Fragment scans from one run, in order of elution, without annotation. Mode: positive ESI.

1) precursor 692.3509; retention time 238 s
120.0826 14
169.0971 10
197.0944 10
205.0986 9
217.1330 11
229.1545 100
230.1577 18
235.1095 15
244.1283 8
245.1287 8
251.1493 13
263.1038 12
380.1601 12
410.1708 13
428.1816 10
572.3134 10
608.3069 9
638.3144 19

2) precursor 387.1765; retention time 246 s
106.0485 5
118.0455 5
150.0574 6
153.0574 6
178.0760 24
179.1278 5
196.1126 6
197.0797 6
205.0801 100
206.0812 16
219.0278 6
237.0243 9
243.0261 6
249.0307 5
265.0162 5
267.0325 8
277.0081 5
370.1075 5

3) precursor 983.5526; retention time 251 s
229.1572 9
296.1949 15
360.1912 100
361.1964 21
395.2708 10
396.2721 11
409.2088 7
509.2731 10
525.3056 20
526.3107 12
606.3593 23
607.3521 13
624.3696 55
625.3715 26
626.3755 13
721.4255 7
790.4143 12
983.5532 41

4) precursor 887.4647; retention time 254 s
120.0802 10
130.1068 9
183.1522 10
326.1987 9
337.2232 26
358.1733 13
360.1920 9
365.2191 25
383.2281 9
480.2807 33
480.3592 9
481.2772 17
627.3474 17
772.3968 11
790.4017 11
828.4959 9
885.4990 9
887.4689 100

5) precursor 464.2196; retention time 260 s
85.0510 11
116.0681 11
129.1295 13
136.0760 18
188.0721 12
219.1443 11
328.0240 12
329.2097 12
333.1482 22
354.2385 13
358.1467 29
398.1837 19
399.7363 12
407.6763 100
408.1763 58
414.6761 14
415.1847 22
464.2194 71

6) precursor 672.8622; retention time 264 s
199.1427 11
229.1484 9
245.1110 21
245.1344 11
249.8963 11
296.1885 12
298.1807 11
298.2148 13
344.1797 11
360.1881 16
373.1732 11
473.2733 100
474.2749 37
475.2862 10
496.3142 13
519.3029 13
583.3228 11
657.8889 9

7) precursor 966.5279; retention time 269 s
238.1215 13
264.1371 10
268.2335 10
287.1394 12
294.1786 10
360.1919 100
361.1914 28
409.2044 15
413.2656 10
451.8177 10
453.9711 10
459.2634 10
480.2780 15
508.2785 31
509.2990 15
579.3577 13
755.4405 10
846.2995 10

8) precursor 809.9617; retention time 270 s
200.1459 3
205.0807 4
230.1177 5
263.1391 8
360.1921 100
361.1933 25
362.1932 16
459.2572 8
467.7914 3
558.3275 4
606.2467 4
660.3895 4
664.2931 3
668.3110 4
688.4726 4
709.8234 4
714.5184 3
807.4207 4

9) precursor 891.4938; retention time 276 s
263.1399 13
302.1560 13
325.1061 13
346.9828 15
360.1920 100
361.1966 56
390.1747 14
395.1933 13
467.2439 13
551.2406 13
579.9451 13
632.7807 15
704.4414 15
712.3727 13
763.9373 13
767.7185 13
838.5184 16
839.4907 17

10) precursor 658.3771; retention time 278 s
169.1445 16
183.1480 35
197.1283 36
211.1501 20
226.1498 15
230.1564 19
245.1121 100
314.1833 17
344.1776 17
455.2649 31
473.2686 22
539.2878 16
547.2845 15
568.7065 17
583.3209 25
584.3315 20
590.2788 16
656.3167 17

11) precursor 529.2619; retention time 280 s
110.0710 10
130.0674 16
136.0779 8
137.0676 9
210.9574 10
227.1167 96
228.1172 20
229.1520 32
230.1603 17
242.9024 8
243.9942 9
255.1120 100
256.1139 28
283.1075 46
337.1031 8
337.1761 10
421.0886 8
473.7404 10

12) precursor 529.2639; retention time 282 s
130.0648 22
158.0583 23
175.0310 16
227.1166 100
228.1206 22
229.1544 31
246.2690 13
251.1345 14
255.1109 85
256.1163 35
261.1206 15
283.1070 42
284.1044 19
286.9091 13
312.1497 13
350.9919 14
374.2278 15
442.6762 16

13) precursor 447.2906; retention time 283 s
82.0650 15
130.0631 13
136.9371 14
149.0213 10
154.1244 12
157.0877 11
168.9516 12
251.0181 12
251.1158 10
296.1276 10
304.1034 12
309.1088 11
313.2397 13
321.7977 11
355.0147 10
358.6986 10
411.2339 10
447.2888 100

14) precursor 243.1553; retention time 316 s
112.0322 10
130.0614 11
131.0017 8
151.0135 12
156.0734 10
156.9738 8
168.0795 17
169.0821 8
170.0639 10
172.0731 18
173.0727 8
184.0745 100
184.1056 19
185.0804 46
189.1527 10
198.0868 8
199.1037 9
243.1582 13

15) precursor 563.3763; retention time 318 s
84.0892 11
102.1000 12
151.0141 11
177.0524 10
182.0360 10
229.1569 14
282.0958 11
293.1298 11
294.8306 11
304.9791 10
319.1161 12
340.0417 12
356.0023 10
358.1848 11
365.0649 10
456.7206 10
560.3329 10
563.3774 100

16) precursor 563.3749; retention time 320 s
130.0843 9
131.0019 10
134.0225 8
173.0835 8
177.0711 12
207.9663 10
222.1442 10
229.1646 11
254.9816 11
314.9115 9
317.1414 9
334.9039 9
352.1684 8
378.9716 10
399.9426 12
421.2050 9
450.2778 10
563.3768 100

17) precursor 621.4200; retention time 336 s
131.0085 10
134.0062 15
134.9999 12
188.0225 11
202.1108 11
245.1249 11
269.9979 12
309.0123 10
333.9648 14
396.2453 12
400.2680 12
403.0090 12
418.2312 11
457.9828 19
470.0498 10
501.9989 12
561.0150 10
621.4169 100

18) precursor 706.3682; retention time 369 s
116.9154 9
121.0985 9
137.9352 11
148.0412 7
169.0997 8
184.0693 7
199.1431 9
209.2236 7
266.9720 10
376.0089 9
433.6985 8
436.7177 7
437.1939 100
438.1971 23
453.1967 7
534.0150 7
540.9002 9
550.0140 8

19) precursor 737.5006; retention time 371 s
117.0880 19
173.2037 15
199.1432 16
227.1256 15
234.1750 16
306.2789 17
323.2982 48
324.3086 65
346.2984 16
404.9872 18
437.1904 47
438.1966 16
517.0899 16
596.4532 18
652.1854 23
658.0316 16
692.0870 23
737.4975 100

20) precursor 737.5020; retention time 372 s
129.0999 8
135.0278 8
147.0730 8
216.1556 8
232.1354 11
261.1481 8
275.1181 10
323.3142 10
324.3083 10
344.1712 8
345.1677 9
409.7984 8
439.2076 9
488.9727 9
518.7598 8
529.3082 10
588.7401 8
737.5016 100

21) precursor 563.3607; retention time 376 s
98.0885 8
249.0800 7
253.0203 7
272.1956 12
273.1990 7
283.8750 7
292.1659 67
293.1711 10
294.1813 100
295.1848 44
310.1752 8
313.1992 10
324.1681 6
396.8950 7
403.4047 6
409.1787 7
419.4197 10
468.8659 6

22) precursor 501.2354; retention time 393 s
144.0960 14
149.0149 10
167.0275 13
182.1082 11
216.7751 11
225.1104 10
295.9166 10
317.1420 29
318.1388 13
335.1514 100
351.7833 10
353.1634 69
354.1613 13
374.9681 13
409.1883 72
410.1885 19
411.1952 11
442.2515 10

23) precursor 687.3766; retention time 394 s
143.0622 8
243.0146 8
300.0378 8
317.1432 12
324.1639 12
327.1594 8
335.1535 52
353.1638 53
354.1673 9
373.0152 8
408.8683 8
409.1878 100
410.1918 33
413.2700 12
454.2887 8
472.5785 9
549.4795 10
561.5138 8

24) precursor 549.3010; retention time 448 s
104.9924 21
149.0187 7
227.1254 10
228.9085 7
233.1118 14
293.1466 7
333.1630 8
335.1762 7
341.2156 10
353.2057 7
359.1408 10
371.9068 7
379.1670 100
380.1725 13
393.1451 8
489.3720 9
545.2780 7
549.2985 16

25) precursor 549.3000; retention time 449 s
95.0158 11
104.9944 9
105.9969 7
123.0775 11
149.0143 9
150.1139 7
164.9301 7
205.0863 7
215.0964 8
216.8689 8
220.7800 9
233.1139 20
234.1078 8
247.2005 7
379.1685 100
380.1719 8
503.3583 7
549.3017 10

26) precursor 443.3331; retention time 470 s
113.0592 7
142.9435 8
158.0166 7
166.0887 8
175.0844 10
181.1224 8
244.8746 9
262.1251 7
281.2148 11
281.7651 7
284.0421 8
290.9923 8
325.2424 7
386.3008 9
409.1501 7
428.3002 7
441.2700 7
443.3328 100

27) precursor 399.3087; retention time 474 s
97.0986 10
153.0927 7
187.0018 8
203.1380 8
209.9603 12
213.0044 7
214.1200 8
223.0573 9
243.1791 7
254.8256 6
298.6898 8
315.2003 8
322.3057 6
343.2419 11
352.4103 8
381.8323 9
397.2233 7
399.3088 100

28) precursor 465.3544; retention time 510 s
134.0316 9
178.0510 8
185.1227 9
198.9664 6
207.1156 7
209.2036 8
227.2064 8
273.1660 7
276.1575 8
311.0847 8
353.2288 8
354.2266 11
355.0726 6
361.2841 7
362.0061 7
368.3513 16
422.2456 7
465.3541 100

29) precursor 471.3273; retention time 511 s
105.0635 13
121.0655 18
126.1039 13
128.0580 16
140.9538 13
161.1252 13
165.0915 13
166.0961 15
167.1019 16
181.1198 14
184.0690 17
251.0452 65
307.1041 32
325.2312 15
326.2393 15
363.1669 14
411.2793 16
471.3271 100

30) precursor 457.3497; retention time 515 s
97.1028 9
149.1344 8
165.1273 7
178.7922 11
181.0483 9
193.1661 9
198.9865 9
227.1290 9
249.2122 9
255.0485 7
255.0993 10
319.1523 8
321.2226 9
340.3138 6
403.1818 7
424.7420 8
455.3546 7
457.3501 100

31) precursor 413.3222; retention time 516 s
153.0485 12
184.8820 8
187.0045 12
241.9809 6
268.2597 11
277.2287 9
279.3113 11
284.1796 24
304.2295 11
342.2335 11
352.3506 10
364.3662 12
367.2101 10
371.1611 10
398.2026 9
413.3240 100

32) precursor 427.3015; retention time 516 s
150.1749 8
179.1109 8
182.0869 6
184.8820 6
185.8889 7
219.1820 6
262.8369 6
271.2799 6
273.9747 7
301.0445 7
313.2517 6
323.2915 7
361.2008 6
382.3065 6
423.1363 6
425.2847 100
425.6549 7
427.2976 40

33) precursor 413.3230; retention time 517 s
64.9051 7
99.0416 11
143.0860 12
153.0521 9
164.9173 7
169.0763 11
233.1748 9
252.9534 12
307.6925 10
347.1900 10
355.2257 7
371.1554 9
377.2273 6
395.2207 11
398.1348 6
410.3006 8
410.4939 7
413.3225 100

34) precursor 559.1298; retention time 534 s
82.9447 42
98.9250 46
121.1073 58
142.0205 58
151.0117 47
181.1654 49
191.1760 57
209.0397 43
223.0693 51
224.0680 54
288.0163 47
325.2569 52
333.1922 43
352.9406 52
358.0719 47
500.2725 47
521.3795 47
559.1335 100

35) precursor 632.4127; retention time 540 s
133.0878 15
164.0741 15
190.2049 15
234.1575 14
253.1096 15
301.2106 31
311.1454 16
333.9558 14
348.1443 15
411.1245 13
460.2611 48
461.2728 22
520.2928 30
572.3945 35
574.3905 15
577.3509 14
629.4604 15
632.4138 100

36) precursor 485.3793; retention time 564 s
111.0390 10
124.1205 11
149.1362 9
165.0959 9
183.9341 10
184.8967 10
222.1524 10
227.2060 10
283.2691 11
315.9062 10
373.1954 10
378.1195 11
393.3376 12
394.1858 9
427.3046 11
434.9780 9
483.2978 9
485.3794 100

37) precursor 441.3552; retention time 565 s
87.0424 14
95.0857 14
125.0194 11
129.1043 13
170.9143 16
182.1166 12
227.1976 12
253.1436 13
296.7350 11
305.2570 11
341.2122 12
371.1638 13
381.8910 13
387.9323 11
395.2768 11
438.5103 12
439.3433 12
441.3525 100

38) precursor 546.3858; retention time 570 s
121.0637 39
139.0748 100
163.0796 35
183.0641 49
185.0811 96
187.0945 36
221.1616 37
312.9566 35
315.2361 37
377.1932 42
434.2520 85
437.2177 52
490.3128 42
493.4891 40
528.4396 36
543.4251 45
544.3595 63
544.4081 94

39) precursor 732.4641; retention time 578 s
87.0459 20
120.9606 10
184.0713 15
203.1406 10
215.1478 11
248.9351 11
260.1647 23
288.1560 17
306.1707 24
366.1917 10
437.2074 10
560.3128 14
561.3253 11
619.3405 11
672.4421 16
673.4537 13
729.5076 14
732.4631 100

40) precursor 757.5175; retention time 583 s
117.0894 25
130.1600 21
132.0984 29
137.1124 17
175.1337 16
184.0740 22
186.1216 29
215.1420 19
233.1749 21
244.1679 14
273.1898 16
273.7046 17
280.1540 27
340.1840 29
410.2891 15
532.8811 14
755.5361 14
757.5159 100

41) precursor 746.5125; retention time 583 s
117.0932 45
141.1855 35
157.1231 49
175.1327 49
186.1268 60
215.1428 100
215.1715 38
233.1736 71
244.1567 35
245.1673 35
313.1920 40
533.3355 44
603.5261 62
663.4571 40
664.4418 43
742.5187 40
743.2682 41
744.4706 79

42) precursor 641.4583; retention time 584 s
190.1575 13
217.1423 17
234.1508 25
278.1443 25
280.1513 78
280.1905 14
298.1659 26
317.1856 13
335.1948 15
477.3184 100
478.3235 19
532.3027 14
534.3135 17
581.4360 15
584.3959 15
586.4027 17
639.4109 31
641.4501 47

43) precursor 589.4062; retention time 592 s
86.1008 5
117.0916 5
135.0807 5
167.0739 6
197.1143 6
199.1308 100
200.1326 18
200.9170 5
240.1782 5
282.2758 5
286.1432 7
304.0838 6
316.1079 6
378.2320 8
413.2636 11
552.6415 6
585.4105 6
587.4304 8

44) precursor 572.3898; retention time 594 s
51.9054 14
97.0321 14
120.0529 14
202.1245 23
248.1283 21
267.1344 14
288.1210 14
394.4154 13
395.2766 15
400.2488 21
413.2741 15
458.3107 17
460.2719 27
461.2693 25
512.3812 19
570.4387 18
570.7189 14
572.3942 100

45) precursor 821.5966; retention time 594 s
100.8881 9
183.2126 10
192.1034 10
207.1327 10
247.8389 18
332.2312 11
337.1482 10
387.2432 11
413.2575 13
433.1730 10
464.2539 11
491.4148 10
496.2433 9
603.3964 9
760.4819 10
762.6127 9
818.6501 10
821.5942 100

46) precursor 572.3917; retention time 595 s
118.0784 12
175.1152 15
202.1235 22
220.1320 34
236.0038 11
248.1252 41
266.1384 15
288.1240 12
295.1208 10
303.8035 11
400.2470 23
460.2737 21
461.2834 15
512.3691 18
513.3669 11
569.4225 13
570.4393 12
572.3895 100

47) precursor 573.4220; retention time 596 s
87.0442 15
177.0894 15
184.8848 17
191.1073 17
219.1104 16
220.1240 22
239.1321 14
247.1028 24
248.0893 24
266.1369 19
331.2325 27
359.2289 17
402.2583 33
460.2633 32
461.3004 25
512.3591 17
571.4114 27
573.4215 100

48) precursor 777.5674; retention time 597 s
89.0588 11
117.0961 12
131.0337 11
176.1410 10
207.1275 10
242.2966 10
252.1672 10
261.1768 12
303.2389 10
305.2500 10
309.2314 11
316.2037 11
341.1938 11
385.7622 10
417.0778 10
458.8004 10
643.4725 12
777.5684 100

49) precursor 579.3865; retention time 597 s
111.0790 9
160.1656 7
177.1053 8
184.8875 7
193.0883 9
207.0755 8
213.1049 9
236.1626 7
241.2209 7
273.1234 7
295.8794 8
338.1236 8
467.2581 12
467.7042 7
505.7343 9
576.4489 11
577.3712 29
579.3864 100

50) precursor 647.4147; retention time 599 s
162.9094 9
171.1013 10
175.1319 9
235.1302 19
236.1358 15
260.0150 9
281.1371 17
282.1425 14
299.1481 11
301.1653 10
305.1978 9
414.9611 10
472.2594 10
535.2964 9
587.3960 25
588.4066 11
645.4225 12
647.4122 100

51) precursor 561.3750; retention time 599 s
141.0697 23
209.1190 25
224.0680 23
232.1381 27
237.1063 67
275.1970 29
299.2468 23
325.1314 23
336.9839 23
339.1515 23
394.8499 22
449.2536 32
515.3251 25
558.4427 36
559.3902 76
559.4700 24
559.5157 67
561.3787 100

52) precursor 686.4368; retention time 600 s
66.9063 43
83.0859 52
111.1188 59
131.0632 41
133.0840 73
175.1319 84
268.0352 51
282.0690 41
465.2225 41
467.3215 46
475.2796 41
487.8299 42
620.4555 42
637.0739 41
678.4424 48
683.4384 63
684.4341 52
686.4401 100

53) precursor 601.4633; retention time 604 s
88.0466 5
198.8625 6
205.1631 5
227.0861 5
236.1348 8
242.2870 5
247.0944 6
259.1628 7
294.1718 5
304.9684 6
307.2047 5
373.1885 6
398.2540 5
431.8166 8
496.7922 7
598.6978 5
599.5341 5
601.4617 100

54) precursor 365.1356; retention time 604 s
82.1067 53
107.9605 55
118.9684 64
126.0974 70
135.1153 57
146.1028 87
149.1339 61
167.0867 70
183.1910 57
192.1776 61
221.1611 55
225.0539 68
229.2303 47
272.8471 49
305.1489 42
320.2211 61
324.3681 40
363.2967 100

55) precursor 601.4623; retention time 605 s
132.1393 5
169.0839 4
171.1062 4
184.8897 4
198.2320 4
208.9041 4
211.8567 4
284.8105 4
302.1486 4
320.8720 4
330.2081 4
345.1702 4
365.2616 4
460.2993 4
467.1952 4
500.4537 4
598.5656 4
601.4631 100

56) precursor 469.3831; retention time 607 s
97.1044 5
132.1029 5
198.9599 8
220.8537 5
242.9465 5
255.2477 5
260.0147 5
264.0273 5
307.2987 6
358.1617 7
407.2861 6
409.4075 6
413.2777 5
416.8498 6
429.3167 5
451.7628 6
467.5287 6
469.3835 100

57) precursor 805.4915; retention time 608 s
107.0497 10
149.0571 12
163.1076 17
205.1237 10
267.1271 11
415.1747 92
416.1780 37
471.2386 72
472.2452 21
473.2388 10
527.3011 100
528.3054 37
563.2296 27
581.2379 20
583.3592 12
619.2883 12
675.3580 15
802.5524 10

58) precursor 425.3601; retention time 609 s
89.0608 5
98.9687 3
109.1061 4
123.1198 3
173.0000 3
217.1976 3
283.3197 3
284.8141 5
288.1046 3
297.8426 3
301.0903 4
341.2055 3
370.6628 3
387.3341 3
391.3469 3
406.0288 3
407.3477 3
425.3608 100

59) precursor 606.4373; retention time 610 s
169.0355 7
189.1268 7
235.1326 9
239.1418 8
276.1597 23
277.1628 9
304.1530 19
322.1641 100
323.1681 16
324.1673 9
390.2347 7
416.2743 9
434.2888 22
435.2874 17
547.4241 8
603.4140 21
604.4120 14
606.4388 16

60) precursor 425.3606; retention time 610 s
54.9361 2
68.9214 2
101.0560 2
157.1135 2
214.8278 2
262.7729 2
283.0685 3
301.3657 2
324.3293 2
338.3176 2
374.9113 2
381.2621 2
393.3533 2
396.8199 2
399.4180 2
410.4062 3
423.4340 3
425.3610 100

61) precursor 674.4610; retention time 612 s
97.1025 18
137.0635 21
203.1147 20
203.1552 18
237.0706 26
256.1063 19
276.1212 23
285.0954 18
293.1710 26
293.1978 19
294.1310 36
295.1455 26
312.1410 26
335.2198 38
391.2826 40
421.2579 64
533.3811 21
674.4554 100

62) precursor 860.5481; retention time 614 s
97.0654 13
108.0826 12
233.1725 12
330.2380 11
346.7242 12
379.2114 14
441.0117 13
556.3687 12
693.4636 18
799.5212 16
800.5403 21
801.5171 11
801.5740 11
828.9835 11
854.1207 13
856.5866 22
858.5279 28
860.5480 100

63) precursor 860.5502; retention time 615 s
100.0534 16
117.0855 17
223.8810 17
264.9171 15
324.1577 18
332.1811 20
349.0827 18
360.1871 19
375.0963 18
386.1532 15
444.3204 15
603.9396 15
692.4698 17
820.3696 15
857.1940 37
858.1830 20
858.5256 24
860.5449 100

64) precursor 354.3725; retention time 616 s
88.0766 6
95.0836 9
116.1087 13
117.0619 12
125.0951 10
158.9628 10
174.0866 9
182.0630 7
184.9849 11
186.0951 8
228.2566 9
284.2947 50
285.2931 18
286.3016 10
287.1703 8
288.1076 7
354.3753 100

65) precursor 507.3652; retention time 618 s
135.0001 15
139.0771 14
193.0526 16
248.1240 13
252.8749 18
259.1248 16
267.1737 16
278.2163 13
282.2897 17
284.1263 18
369.4042 19
373.0199 13
393.2231 24
395.2377 34
416.1975 15
465.3044 14
505.3462 23
507.3657 100

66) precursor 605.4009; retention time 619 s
122.0983 11
144.1154 12
161.0697 11
163.0735 13
179.0735 11
197.0783 11
225.0744 20
226.0813 19
230.1285 11
433.2588 18
490.3085 21
491.3212 18
493.2812 15
494.2901 13
545.3832 21
602.4380 50
603.4359 53
605.3992 100

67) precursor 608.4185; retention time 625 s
85.0413 24
123.1234 30
136.8512 26
192.0061 23
210.8361 22
227.0853 28
309.3502 23
324.2811 23
343.3253 23
493.2579 30
494.2848 28
495.2860 100
551.3443 33
552.5132 28
605.4117 53
605.4497 44
606.4211 58
608.4171 49

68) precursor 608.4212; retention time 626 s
133.0677 29
137.0637 21
185.8838 20
191.0269 22
223.8835 21
243.2819 21
266.2811 20
311.2991 21
325.1463 21
349.1310 21
399.2792 24
493.2685 38
495.2837 55
605.4012 44
605.4503 42
606.3569 22
606.4189 26
608.4237 100

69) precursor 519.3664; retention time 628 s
136.0393 15
142.9392 15
153.0563 17
165.1605 17
184.8879 18
253.2200 18
294.2410 15
302.2019 16
307.1072 17
355.1633 18
363.1753 21
407.2397 45
409.3000 16
505.2839 16
516.3581 35
517.3401 43
517.3818 23
519.3678 100

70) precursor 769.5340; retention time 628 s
45.9849 16
131.0339 14
162.9070 14
166.1302 17
218.1214 15
221.1205 16
231.1614 14
233.1787 13
317.2303 13
345.2147 37
346.2806 17
361.2214 13
389.2164 22
421.2544 29
542.3497 16
689.0951 14
765.6182 16
769.5363 100

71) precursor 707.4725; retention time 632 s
131.0428 7
157.1216 10
186.1276 7
260.1690 7
314.2167 8
353.2269 8
409.6774 8
439.3016 9
495.2688 10
595.3427 9
624.4917 12
646.4625 15
647.4721 13
704.4719 16
704.9724 13
705.4416 17
705.5001 14
707.4726 100

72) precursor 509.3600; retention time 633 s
162.0479 13
168.0364 13
172.1194 13
184.8873 12
184.9848 15
208.8788 12
216.9423 12
283.2522 12
284.2535 11
380.4393 11
394.3050 14
397.2385 30
404.4152 14
429.7293 12
441.3037 11
463.1496 12
507.3246 16
509.3611 100

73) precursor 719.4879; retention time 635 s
99.0793 23
157.1034 14
203.1183 11
239.2366 14
285.8679 14
310.1738 12
334.8926 11
337.2432 11
341.1827 12
479.2926 11
548.2812 12
575.5024 15
577.5156 100
578.5225 36
579.5196 12
665.0620 11
716.5209 15
719.4889 23

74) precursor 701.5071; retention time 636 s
101.0950 10
157.1190 11
158.9628 10
176.0698 10
255.1465 10
284.8147 10
299.3054 10
311.3230 10
320.1504 11
353.2359 17
357.1397 10
560.5245 10
563.5181 13
589.3793 23
698.4484 26
698.9608 11
699.4644 12
701.5068 100

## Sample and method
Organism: Pseudomonas aeruginosa
Mass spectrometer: maXis
Study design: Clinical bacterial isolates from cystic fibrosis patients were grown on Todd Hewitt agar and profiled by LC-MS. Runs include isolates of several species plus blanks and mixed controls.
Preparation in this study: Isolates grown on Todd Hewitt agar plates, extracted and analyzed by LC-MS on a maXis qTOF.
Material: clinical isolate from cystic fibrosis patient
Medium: Todd Hewitt agar
Title: CF Strains Todd Hewitt Agar
